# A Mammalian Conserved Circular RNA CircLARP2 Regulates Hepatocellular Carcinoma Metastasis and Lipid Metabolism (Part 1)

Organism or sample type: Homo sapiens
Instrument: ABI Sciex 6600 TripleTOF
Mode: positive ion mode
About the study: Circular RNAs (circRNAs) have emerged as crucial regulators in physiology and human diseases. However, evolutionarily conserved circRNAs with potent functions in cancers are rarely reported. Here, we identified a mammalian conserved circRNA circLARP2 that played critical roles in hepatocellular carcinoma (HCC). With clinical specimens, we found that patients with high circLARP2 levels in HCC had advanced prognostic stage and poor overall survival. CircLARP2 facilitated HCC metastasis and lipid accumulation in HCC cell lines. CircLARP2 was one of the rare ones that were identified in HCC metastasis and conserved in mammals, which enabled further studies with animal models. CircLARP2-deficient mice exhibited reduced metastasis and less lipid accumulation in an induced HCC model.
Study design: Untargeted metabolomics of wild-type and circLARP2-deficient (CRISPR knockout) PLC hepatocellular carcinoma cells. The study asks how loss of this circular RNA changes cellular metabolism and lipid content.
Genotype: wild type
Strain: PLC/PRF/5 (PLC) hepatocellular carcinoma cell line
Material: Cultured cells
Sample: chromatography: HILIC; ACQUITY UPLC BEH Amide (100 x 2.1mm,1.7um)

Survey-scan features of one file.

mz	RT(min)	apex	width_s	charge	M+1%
726.5052	7.65	2.4e6	9	1	60
750.5618	7.66	6.7e6	8	1	45
865.4949	7.66	2.0e6	18	-	-
878.5671	7.70	8.3e6	9	1	60
385.2727	7.70	4.8e6	13	1	25
442.3531	7.70	2.2e6	6	1	21
611.5018	7.70	2.0e6	8	1	55
1085.6681	7.73	2.5e6	6	1	68
1153.7179	7.75	1.4e7	7	1	65
702.5049	7.75	1.2e7	12	1	41
1175.6998	7.75	9.8e6	7	1	66
843.5127	7.75	4.9e6	18	-	-
1135.7077	7.75	3.8e6	6	1	52
682.5595	7.75	3.6e6	7	1	40
264.2679	7.75	2.5e6	7	-	-
1197.6817	7.75	2.5e6	6	1	53
1145.6593	7.75	2.5e6	6	1	54
429.3714	7.75	2.1e6	6	1	38
1191.6663	7.75	2.0e6	5	1	71
520.5077	7.77	5.5e6	7	1	36
821.5304	7.77	3.7e6	13	1	46
462.3719	7.77	2.0e6	4	1	30
713.4973	7.78	1.1e7	9	1	46
803.5197	7.78	4.7e6	8	1	30
1044.6416	7.78	4.5e6	10	1	65
785.5097	7.78	3.5e6	7	1	53
556.5286	7.80	2.3e7	8	1	43
1372.0591	7.80	6.6e6	6	1	92
638.4500	7.80	6.2e6	9	1	39
765.5104	7.80	5.1e6	9	1	41
759.4942	7.80	4.1e6	10	1	44
736.4900	7.80	3.4e6	9	1	53
657.5314	7.80	3.2e6	8	1	47
827.4805	7.80	2.3e6	10	1	58
518.4919	7.80	2.0e6	8	1	37
1022.6598	7.82	4.4e6	7	1	47
1350.0760	7.82	4.0e6	6	1	78
694.5149	7.82	2.2e6	7	2	80
688.5253	7.83	2.9e6	9	-	-
1475.0492	7.83	2.1e6	6	1	81
340.3566	7.85	4.3e6	8	1	25
366.3720	7.85	3.7e6	7	-	-
750.5023	7.86	3.3e6	12	1	39
722.5331	7.86	3.2e6	9	-	-
868.5043	7.86	1.9e6	7	1	69
800.5178	7.88	1.9e7	8	1	50
623.5017	7.88	9.4e6	7	1	46
776.5771	7.88	7.3e6	9	1	46
816.4915	7.88	2.7e6	6	1	41
798.5600	7.88	2.0e6	7	-	-
1375.0208	7.88	2.0e6	7	1	99
905.5125	7.88	1.9e6	6	-	-
573.4861	7.90	2.4e6	7	1	52
768.4740	7.91	8.8e6	7	1	39
856.5737	7.91	6.1e6	9	1	46
690.5047	7.91	5.2e6	8	1	31
834.5918	7.91	4.2e6	6	1	54
750.5405	7.91	3.6e6	7	1	59
614.4984	7.91	2.9e6	7	-	-
311.2572	7.91	2.8e6	11	-	-
541.5655	7.91	2.8e6	7	1	30
775.5950	7.91	2.7e6	7	-	-
830.4442	7.91	2.0e6	8	-	-
716.4611	7.93	1.1e7	7	1	36
1356.0033	7.93	4.4e6	7	1	90
1377.9845	7.93	4.2e6	6	1	72
641.4133	7.93	3.6e6	8	1	28
762.4576	7.93	3.2e6	7	1	36
492.4762	7.93	2.7e6	8	1	33
816.5814	7.93	2.4e6	7	1	65
931.5281	7.96	2.1e6	6	1	54
824.5778	7.98	3.6e6	7	-	-
842.5073	7.98	2.8e6	10	-	-
894.5209	7.98	2.1e6	7	-	-
766.5351	7.99	8.3e6	8	1	49
1401.0375	7.99	5.4e6	5	1	75
750.5641	7.99	3.6e6	8	1	60
926.5728	7.99	2.3e6	6	-	-
826.5339	8.01	1.7e7	9	1	55
649.5177	8.01	8.6e6	8	-	-
1379.0581	8.01	5.7e6	6	1	70
664.4662	8.01	5.6e6	8	1	45
791.5259	8.01	4.8e6	8	1	58
1073.8154	8.01	2.0e6	4	2	148
853.4964	8.01	1.8e6	7	-	-
788.5162	8.01	1.8e6	6	-	-
854.5673	8.02	1.2e7	8	1	60
739.5128	8.02	1.0e7	8	1	45
1424.0901	8.02	1.0e7	6	1	81
748.5468	8.02	7.7e6	7	1	39
1505.1069	8.02	4.4e6	5	1	106
1527.0839	8.02	4.0e6	7	1	93
785.5090	8.02	3.5e6	8	1	51
683.5465	8.02	3.3e6	9	1	61
1482.0493	8.02	2.2e6	7	1	80
1402.1155	8.04	8.9e6	5	1	92
650.5132	8.04	7.8e6	8	1	38
663.4523	8.04	2.2e6	92	-	-
720.5299	8.06	3.7e6	6	2	62
1405.0711	8.07	1.3e7	7	1	81
